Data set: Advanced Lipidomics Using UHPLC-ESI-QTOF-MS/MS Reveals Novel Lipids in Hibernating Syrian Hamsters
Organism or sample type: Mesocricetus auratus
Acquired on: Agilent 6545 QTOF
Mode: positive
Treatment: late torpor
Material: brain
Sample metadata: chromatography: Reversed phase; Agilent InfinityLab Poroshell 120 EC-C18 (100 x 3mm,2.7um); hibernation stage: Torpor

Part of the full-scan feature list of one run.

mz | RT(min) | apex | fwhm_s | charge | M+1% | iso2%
270.999 | 17.03 | 4.8e2 | 15 | - | - | -
454.374 | 17.05 | 5.8e2 | 23 | - | - | -
166.123 | 17.05 | 5.4e2 | 8 | - | - | -
824.518 | 17.05 | 4.7e2 | 7 | - | - | -
226.182 | 17.05 | 4.4e2 | 13 | - | - | -
112.112 | 17.07 | 3.3e3 | 375 | - | - | -
354.996 | 17.07 | 8.9e2 | 316 | - | - | -
372.321 | 17.07 | 7.9e2 | 117 | - | - | -
227.218 | 17.07 | 6.8e2 | 8 | - | - | -
116.107 | 17.07 | 6.8e2 | 54 | - | - | -
747.564 | 17.07 | 5.2e2 | 9 | - | - | -
122.096 | 17.08 | 7.0e2 | 46 | - | - | -
374.328 | 17.08 | 5.9e2 | 22 | - | - | -
284.179 | 17.08 | 5.2e2 | 21 | - | - | -
298.962 | 17.08 | 5.0e2 | 32 | - | - | -
508.457 | 17.08 | 4.9e2 | 14 | - | - | -
192.138 | 17.10 | 9.4e2 | 73 | - | - | -
975.906 | 17.10 | 8.5e2 | 28 | - | - | -
168.150 | 17.10 | 6.2e2 | 26 | - | - | -
558.437 | 17.10 | 5.2e2 | 5 | - | - | -
382.991 | 17.10 | 4.7e2 | 62 | - | - | -
689.522 | 17.10 | 4.7e2 | 16 | - | - | -
241.039 | 17.12 | 3.1e3 | 349 | - | - | -
268.300 | 17.12 | 8.6e2 | 181 | - | - | -
449.034 | 17.12 | 6.8e2 | 193 | - | - | -
181.170 | 17.12 | 6.0e2 | 64 | - | - | -
553.373 | 17.12 | 5.7e2 | 25 | - | - | -
617.006 | 17.12 | 5.2e2 | 48 | - | - | -
184.133 | 17.12 | 4.6e2 | 9 | - | - | -
347.314 | 17.12 | 4.5e2 | 6 | - | - | -
673.530 | 17.12 | 4.4e2 | 7 | - | - | -
550.628 | 17.13 | 5.3e2 | 58 | - | - | -
195.185 | 17.13 | 4.8e2 | 7 | - | - | -
810.972 | 17.13 | 4.7e2 | 7 | - | - | -
378.331 | 17.15 | 5.1e2 | 19 | - | - | -
667.645 | 17.15 | 4.7e2 | 9 | - | - | -
699.016 | 17.15 | 4.6e2 | 10 | - | - | -
744.942 | 17.15 | 4.5e2 | 10 | - | - | -
216.959 | 17.17 | 1.2e3 | 339 | - | - | -
494.565 | 17.17 | 5.9e2 | 18 | - | - | -
